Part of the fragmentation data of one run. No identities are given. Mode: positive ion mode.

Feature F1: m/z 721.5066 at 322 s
59.061 100
91.929 20
138.096 4
184.074 20
189.032 17
245.095 6
279.997 5
421.173 9
560.137 5
615.338 5
617.179 17
618.170 6
679.308 7

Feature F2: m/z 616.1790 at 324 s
59.061 13
91.927 3
91.934 7
138.181 2
294.800 2
447.993 2
497.148 2
498.150 28
499.154 4
557.165 45
558.169 11
616.178 100

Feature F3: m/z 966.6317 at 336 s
184.074 4
188.084 4
203.107 20
259.170 100
260.173 11

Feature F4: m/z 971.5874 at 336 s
86.097 7
91.933 4
107.949 2
107.957 4
125.000 4
184.074 35
219.176 3
301.180 4
369.206 5
443.245 4
529.277 7
693.401 7
719.409 5
971.588 100

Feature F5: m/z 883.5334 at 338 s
86.097 6
102.129 2
125.000 2
163.112 3
184.074 39
219.174 24
343.262 2
441.204 3
487.162 4
804.777 2
883.540 100

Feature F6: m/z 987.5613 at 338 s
70.005 3
86.097 15
91.930 3
125.001 5
184.074 53
191.219 3
284.112 4
303.214 4
361.184 4
987.562 100

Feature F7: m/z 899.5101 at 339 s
65.942 3
86.097 17
91.930 28
184.074 100
574.481 5
574.834 5
899.511 88

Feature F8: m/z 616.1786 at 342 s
54.074 2
59.061 12
91.931 13
308.322 3
391.396 2
417.465 3
498.150 25
499.155 3
557.165 36
558.166 11
616.178 100

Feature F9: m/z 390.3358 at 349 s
57.071 6
71.086 13
149.024 100
167.034 12
390.335 17

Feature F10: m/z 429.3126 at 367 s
376.320 7
377.322 4
390.335 100
391.338 66
392.342 19
429.314 24

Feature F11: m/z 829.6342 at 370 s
91.933 4
184.074 4
376.320 4
390.335 100
391.338 13
426.312 87
427.316 12

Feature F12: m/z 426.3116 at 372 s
376.319 7
390.335 100
391.339 24
426.312 32

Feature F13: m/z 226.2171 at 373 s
84.961 100
88.113 4
90.978 5
102.128 22
102.971 14
125.987 12
142.035 3
143.997 18
149.024 8
162.008 6
163.028 5
184.100 9
186.058 3

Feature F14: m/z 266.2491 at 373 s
91.928 7
91.933 15
103.076 8
110.126 7
149.024 100
150.028 31
226.979 7
235.114 7
236.736 6

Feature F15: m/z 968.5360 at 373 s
86.097 22
91.928 6
91.934 10
125.000 10
184.074 100
968.534 22

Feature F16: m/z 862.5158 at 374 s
86.097 18
91.932 7
125.000 10
184.074 100
862.507 12

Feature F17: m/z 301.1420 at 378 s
59.061 2
91.928 2
91.933 2
101.929 1
102.092 2
106.066 7
108.978 1
133.087 2
239.276 2
301.142 100

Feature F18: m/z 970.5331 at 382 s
86.097 23
91.932 4
125.000 14
184.074 100
185.077 6
970.533 17

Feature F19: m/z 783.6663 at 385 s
59.061 100
86.097 5
91.929 12
91.935 5
162.080 3
184.074 30
685.089 3

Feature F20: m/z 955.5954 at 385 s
86.097 8
91.927 2
91.933 7
125.001 4
184.074 36
185.079 2
219.175 10
259.170 1
301.179 6
369.204 7
443.245 2
677.411 6
703.423 3
955.594 100

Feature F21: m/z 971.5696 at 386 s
86.097 19
125.000 11
184.074 100
185.078 8
971.567 73

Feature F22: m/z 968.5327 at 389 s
86.097 20
125.000 9
184.074 100
968.534 14

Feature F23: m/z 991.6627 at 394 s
86.097 26
91.930 12
125.000 14
184.074 100
185.077 6
699.514 9

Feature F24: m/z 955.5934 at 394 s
86.097 18
91.930 3
125.000 9
184.074 86
185.078 4
219.175 8
301.178 4
369.204 6
443.243 3
677.407 6
703.425 3
955.594 100

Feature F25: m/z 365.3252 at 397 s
63.043 2
73.029 1
81.053 3
88.113 1
91.930 4
99.064 15
291.287 2
347.312 1
365.325 100

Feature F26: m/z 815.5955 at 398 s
149.012 4
184.074 6
323.226 27
341.237 100
342.241 13
359.248 34
397.263 7
415.274 7
457.285 58
458.289 9
663.525 4
755.572 4

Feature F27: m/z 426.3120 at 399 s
161.030 5
365.325 22
366.328 12
376.320 6
390.335 100
391.338 20
426.312 33

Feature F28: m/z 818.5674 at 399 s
149.013 5
193.997 6
323.226 26
324.229 5
341.237 100
342.240 15
343.243 5
359.248 33
360.250 6
397.263 6
458.290 4
460.259 62
461.264 9
478.270 5

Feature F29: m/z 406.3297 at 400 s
99.064 11
365.325 100
366.328 19
406.329 4

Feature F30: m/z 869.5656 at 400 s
91.930 4
184.074 9
323.226 26
324.230 3
341.237 100
342.241 11
359.248 26
360.251 4
397.264 21
415.274 8
511.257 52
512.260 6
869.565 3

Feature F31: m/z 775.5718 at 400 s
133.035 12
151.001 34
169.012 18
343.270 17
361.281 65
362.283 12
399.296 100
400.299 24
568.430 9
568.931 7
665.557 28
666.565 8
739.597 17
740.601 8

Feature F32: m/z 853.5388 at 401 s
91.932 7
131.002 8
135.031 7
149.013 14
184.074 13
228.969 31
246.980 32
323.226 9
341.237 35
359.248 10
361.280 5
399.296 5
495.232 100
496.236 12

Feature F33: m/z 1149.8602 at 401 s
184.074 5
323.226 23
341.237 100
342.240 10
359.248 33
360.252 5
397.264 11
415.274 13
433.239 5
681.535 9
755.572 24
756.577 6
791.549 30
792.555 8

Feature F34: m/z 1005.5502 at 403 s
86.097 11
125.000 5
184.074 35
259.170 4
341.237 5
644.296 5
645.301 12
646.302 7
733.393 4
969.572 100
970.575 47

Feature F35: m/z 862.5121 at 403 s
60.082 4
86.097 25
91.928 3
91.934 3
104.108 4
125.000 10
184.074 100
341.236 12
359.248 4
505.260 4
862.510 10

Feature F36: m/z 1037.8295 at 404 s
86.097 9
91.930 4
125.000 6
184.074 47
321.210 24
323.226 22
339.222 53
340.225 8
341.237 100
342.240 13
357.233 5
359.248 36
679.520 90
680.523 29

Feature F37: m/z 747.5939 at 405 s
83.063 2
83.067 3
86.097 1
91.930 6
97.094 1
184.075 6
385.333 1
407.294 1
465.251 2
481.334 3
532.406 2
747.595 100

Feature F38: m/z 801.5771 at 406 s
323.226 31
324.229 3
341.237 100
342.240 12
359.247 28
360.250 4
397.264 8
415.275 9
443.268 44
444.273 7
663.525 4
681.535 4
755.572 5

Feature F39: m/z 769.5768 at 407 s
86.097 2
91.929 2
91.934 2
113.097 2
163.016 2
184.074 11
329.243 25
341.308 3
429.276 16
463.323 7
499.245 2
587.581 2
696.502 3
769.574 100

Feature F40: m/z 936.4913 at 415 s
86.097 25
91.928 10
91.934 9
125.000 10
184.074 100
185.077 4
936.494 20

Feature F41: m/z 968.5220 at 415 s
86.097 22
125.000 16
184.074 100
185.077 6
968.519 14

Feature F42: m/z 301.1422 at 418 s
50.968 1
89.060 2
102.092 3
106.066 3
135.891 1
301.142 100

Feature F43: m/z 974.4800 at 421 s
86.097 23
125.000 12
184.074 100
974.481 17

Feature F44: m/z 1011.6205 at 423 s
86.097 13
91.931 31
125.000 4
184.074 42
219.175 36
251.182 3
254.879 3
423.283 3
1011.620 100

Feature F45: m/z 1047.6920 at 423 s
86.097 35
91.933 7
125.000 19
133.130 5
184.074 100
198.089 6
535.323 5
891.787 5

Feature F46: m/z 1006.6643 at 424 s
83.050 29
86.097 29
91.931 41
107.050 50
149.060 19
163.112 72
184.074 100
219.175 61
321.135 43
377.197 31
415.175 29
469.185 22
709.325 37
765.389 31

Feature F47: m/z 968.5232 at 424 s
86.097 21
91.932 7
125.000 13
184.074 100

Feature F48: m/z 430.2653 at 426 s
59.061 17
85.066 3
87.076 3
91.928 7
91.934 11
102.129 4
302.762 3
347.240 3
357.001 3
358.309 100
359.313 20
394.284 4
430.263 38

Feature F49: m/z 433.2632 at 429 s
311.296 6
358.309 100
359.313 45
360.316 9
396.282 4
433.263 13

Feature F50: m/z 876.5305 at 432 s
86.097 20
91.931 12
125.000 11
184.074 100
876.520 13

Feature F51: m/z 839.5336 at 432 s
91.933 14
138.950 3
184.074 12
358.309 100
359.312 21
430.262 45
431.265 13
432.258 34
433.266 5
537.824 4

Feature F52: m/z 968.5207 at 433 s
86.097 24
91.932 9
125.000 11
184.074 100
968.510 9

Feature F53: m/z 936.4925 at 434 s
86.097 27
91.930 24
125.000 9
184.074 100
378.451 3
484.872 3
487.846 3
914.305 3
936.486 15

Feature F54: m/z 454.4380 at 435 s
59.061 100
189.017 4
301.142 9
413.267 93
414.271 23

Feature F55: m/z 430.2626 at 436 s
358.309 100
359.312 18
394.286 10
430.262 29

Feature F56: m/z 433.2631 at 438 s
59.061 4
91.930 12
358.309 100
359.312 38
360.315 6
433.262 13

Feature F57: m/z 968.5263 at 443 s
86.097 20
91.930 11
125.000 11
184.074 100
968.531 9

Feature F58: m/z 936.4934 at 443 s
86.097 29
91.933 9
125.000 15
184.074 100
185.077 4
936.497 21

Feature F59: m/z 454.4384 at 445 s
59.061 100
91.929 3
171.006 3
189.016 4
301.142 10
413.267 96
414.271 27

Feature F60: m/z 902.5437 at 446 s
86.097 15
125.000 11
184.074 100
185.077 4
902.535 10

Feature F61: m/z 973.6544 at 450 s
86.097 21
91.930 4
125.000 12
184.074 100
185.078 5

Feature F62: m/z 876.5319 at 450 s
86.097 19
125.000 11
184.074 100
876.531 12

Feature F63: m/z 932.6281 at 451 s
91.932 5
184.074 14
203.107 17
259.170 100
260.174 11

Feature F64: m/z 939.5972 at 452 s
86.097 9
91.928 7
91.935 5
125.001 4
184.074 51
219.175 24
220.180 2
661.415 3
939.600 100

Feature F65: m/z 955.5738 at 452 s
86.097 16
91.933 5
125.001 9
161.898 2
184.074 69
921.817 2
955.573 100

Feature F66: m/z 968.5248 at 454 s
86.097 21
91.933 8
125.001 15
184.074 100
185.077 8
968.532 11

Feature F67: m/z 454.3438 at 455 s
59.061 5
91.930 4
189.016 3
301.141 10
413.267 100
414.271 20
418.367 29
419.369 5
454.345 12

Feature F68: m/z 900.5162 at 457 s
86.097 24
91.932 42
133.934 7
184.074 100
476.205 6
527.208 6
528.218 7
643.487 8
740.445 7
793.326 7
799.304 7
842.343 7
864.547 7
900.511 32

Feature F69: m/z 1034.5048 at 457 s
86.097 24
125.000 13
184.074 100
185.078 8
1034.501 26

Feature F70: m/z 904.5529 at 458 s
86.097 17
91.932 15
125.000 8
184.074 100
904.544 8

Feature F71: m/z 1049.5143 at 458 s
86.097 11
125.000 6
132.905 100
184.074 50
1049.506 16

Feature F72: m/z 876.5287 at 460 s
86.097 19
125.000 11
184.074 100
185.077 3
876.530 12

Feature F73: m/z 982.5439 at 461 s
86.097 23
125.000 12
184.074 100
259.170 19
982.549 14

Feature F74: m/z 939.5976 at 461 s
83.050 1
86.097 2
91.929 2
163.113 1
184.074 8
203.145 1
219.175 20
220.180 2
301.178 1
631.404 1
661.410 3
939.599 100

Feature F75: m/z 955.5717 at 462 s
86.097 4
91.932 1
125.001 1
184.074 16
198.816 1
206.839 1
323.799 1
395.233 1
581.159 1
634.540 1
837.000 1
955.573 100

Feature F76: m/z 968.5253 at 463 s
86.097 18
125.000 14
184.074 100
185.078 5
968.524 12

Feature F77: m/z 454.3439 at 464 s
59.061 4
301.143 9
413.268 100
414.270 19
418.367 27
419.370 8
454.346 10

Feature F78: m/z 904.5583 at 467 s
86.097 19
125.001 11
184.074 100
904.564 9

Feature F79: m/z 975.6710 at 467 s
86.097 25
91.931 9
125.001 19
184.074 100
185.077 4
827.595 3

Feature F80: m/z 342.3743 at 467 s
58.066 12
283.264 5
301.142 100
302.144 19
342.374 22

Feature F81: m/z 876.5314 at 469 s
86.097 16
125.000 10
184.074 100
876.527 12

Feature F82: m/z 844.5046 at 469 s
60.082 3
86.097 25
91.932 14
115.143 3
125.000 9
184.074 100
844.496 11

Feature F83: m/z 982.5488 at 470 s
86.097 22
125.000 15
184.074 100
185.077 5
982.554 14

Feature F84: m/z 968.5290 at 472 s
86.097 23
91.934 5
125.000 14
184.074 100
185.078 5
968.532 13

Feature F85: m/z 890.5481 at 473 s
86.097 19
91.932 7
125.000 13
184.074 100
185.078 5
890.553 9

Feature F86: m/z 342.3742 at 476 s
57.071 4
58.066 24
91.934 4
283.264 7
301.142 100
302.145 19
324.367 3
342.374 48

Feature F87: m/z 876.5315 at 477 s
86.097 18
125.000 11
184.074 100
876.529 15

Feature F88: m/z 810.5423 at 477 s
86.097 18
91.931 13
125.000 7
184.074 100
810.538 7

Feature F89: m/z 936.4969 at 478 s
86.097 27
91.933 13
125.000 14
184.074 100
185.077 3
900.511 3
936.499 16

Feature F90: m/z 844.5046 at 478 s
60.082 3
86.097 20
91.929 17
91.935 5
125.000 12
184.074 100
844.506 6

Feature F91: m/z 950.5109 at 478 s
86.097 24
125.000 13
184.074 100
185.077 4
950.507 16

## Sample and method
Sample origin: Homo sapiens
Instrument: Q-Exactive
Preparation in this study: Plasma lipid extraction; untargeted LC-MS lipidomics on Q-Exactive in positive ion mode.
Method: positive mode LC-MS, Q-Exactive
Material: plasma
Clinical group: normal control
Title: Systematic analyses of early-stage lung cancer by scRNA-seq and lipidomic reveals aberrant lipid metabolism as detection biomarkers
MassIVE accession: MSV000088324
